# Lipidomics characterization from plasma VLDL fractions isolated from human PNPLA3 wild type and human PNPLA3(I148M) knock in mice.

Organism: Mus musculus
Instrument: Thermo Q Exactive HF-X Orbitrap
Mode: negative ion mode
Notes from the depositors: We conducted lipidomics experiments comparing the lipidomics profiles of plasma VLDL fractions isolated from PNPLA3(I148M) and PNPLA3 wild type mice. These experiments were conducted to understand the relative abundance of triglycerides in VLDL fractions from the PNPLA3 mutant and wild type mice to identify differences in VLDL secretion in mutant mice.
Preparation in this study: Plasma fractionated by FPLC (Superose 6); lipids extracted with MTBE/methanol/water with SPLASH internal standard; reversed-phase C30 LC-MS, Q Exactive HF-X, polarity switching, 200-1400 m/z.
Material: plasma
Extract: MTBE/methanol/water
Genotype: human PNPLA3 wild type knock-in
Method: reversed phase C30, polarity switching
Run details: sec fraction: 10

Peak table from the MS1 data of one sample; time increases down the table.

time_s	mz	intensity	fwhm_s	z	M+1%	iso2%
6	225.0067	9.8e4	13	-	-	-
7	303.9141	1.4e5	4	-	-	-
9	346.8847	5.6e4	6	-	-	-
12	508.8938	5.7e4	23	-	-	-
13	346.8600	5.7e4	8	-	-	-
15	249.0063	1.6e5	26	-	-	-
16	235.9332	5.3e4	15	-	-	-
18	514.8944	5.9e4	14	-	-	-
18	281.0837	5.8e4	27	-	-	-
19	247.7948	5.0e4	7	-	-	-
20	248.9448	1.8e5	56	-	-	-
23	225.0026	7.8e4	10	-	-	-
24	339.9046	1.8e5	51	-	-	-
24	248.7299	1.0e5	8	-	-	-
24	249.2139	6.6e4	15	-	-	-
24	348.8573	5.9e4	7	-	-	-
24	481.9239	5.5e4	5	-	-	-
24	294.1795	5.5e4	8	-	-	-
25	356.9142	5.3e4	40	-	-	-
26	329.1085	1.0e5	24	-	-	-
28	226.9656	5.8e4	38	-	-	-
28	446.9067	4.9e4	4	-	-	-
29	224.9980	9.3e4	13	-	-	-
30	426.8864	6.2e4	50	-	-	-
32	618.8679	6.0e4	40	-	-	-
32	262.9896	5.0e4	13	-	-	-
35	390.8218	5.3e4	25	-	-	-
36	222.8977	9.6e4	46	-	-	-
36	202.9180	5.1e4	9	-	-	-
37	248.9407	1.7e5	20	-	-	-
38	371.8765	8.8e4	29	-	-	-
38	514.9213	5.1e4	6	-	-	-
39	212.8818	2.3e5	44	-	-	-
39	236.9294	1.2e5	19	-	-	-
39	249.1165	5.3e4	25	-	-	-
40	844.9493	6.5e4	11	-	-	-
41	249.2141	5.8e4	9	-	-	-
41	281.0837	5.1e4	21	-	-	-
43	622.8618	7.4e4	24	-	-	-
48	267.9192	4.9e4	19	-	-	-
49	225.8973	1.8e5	6	-	-	-
49	227.7935	6.2e4	11	-	-	-
49	446.9066	5.0e4	23	-	-	-
50	249.0022	1.5e5	8	-	-	-
50	205.8392	8.0e4	7	-	-	-
50	219.0985	5.3e4	4	-	-	-
50	294.9539	4.9e4	9	-	-	-
51	249.0063	1.8e5	24	-	-	-
51	392.8199	9.9e4	14	-	-	-
51	369.8786	1.6e5	42	-	-	-
51	380.9312	8.6e4	27	-	-	-
52	378.9330	1.6e5	30	-	-	-
52	356.8883	5.7e4	35	-	-	-
55	209.9266	1.3e5	6	-	-	-
55	424.8886	1.3e5	23	-	-	-
55	250.9809	9.8e4	4	-	-	-
55	227.9064	9.4e4	36	-	-	-
55	362.8759	8.7e4	30	-	-	-
55	239.9030	5.4e4	13	-	-	-
58	409.1086	8.9e4	6	-	-	-
58	248.8300	5.9e4	17	-	-	-
59	301.5275	6.2e4	28	-	-	-
59	317.0827	5.1e4	17	-	-	-
60	219.8626	2.3e5	4	-	-	-
60	283.8562	2.0e5	6	-	-	-
60	231.9175	1.6e5	4	-	-	-
60	224.9929	1.5e5	6	-	-	-
60	285.8535	1.3e5	5	-	-	-
60	213.8730	8.1e4	4	-	-	-
60	844.9480	7.3e4	39	-	-	-
60	213.9636	6.5e4	5	-	-	-
60	298.9434	2.3e5	9	-	-	-
60	241.9946	2.1e5	6	-	-	-
60	349.9455	1.8e5	4	-	-	-
60	218.9652	1.0e5	4	-	-	-
60	220.8776	8.0e4	4	-	-	-
60	794.9515	6.7e4	42	-	-	-
61	316.9487	1.7e5	12	-	-	-
61	316.9609	1.7e5	7	-	-	-
61	535.9060	9.2e4	6	-	-	-
61	521.8897	8.5e4	4	-	-	-
61	569.8670	7.0e4	6	-	-	-
61	487.9294	6.9e4	5	-	-	-
61	533.9093	6.4e4	5	-	-	-
61	303.9137	5.1e4	12	-	-	-
61	557.8485	5.0e4	6	-	-	-
62	248.9412	1.7e5	4	-	-	-
62	460.9107	1.1e5	14	-	-	-
62	458.9135	9.8e4	12	-	-	-
62	530.8297	7.9e4	14	-	-	-
62	474.9268	7.0e4	12	-	-	-
62	537.9032	6.0e4	5	-	-	-
63	494.8719	1.5e5	13	-	-	-
63	508.8883	1.2e5	14	-	-	-
63	528.8326	1.1e5	10	-	-	-
63	542.8501	1.0e5	12	-	-	-
63	496.8690	1.0e5	12	-	-	-
63	306.9196	9.5e4	14	-	-	-
63	226.9657	8.7e4	21	-	-	-
63	532.8268	5.7e4	11	-	-	-
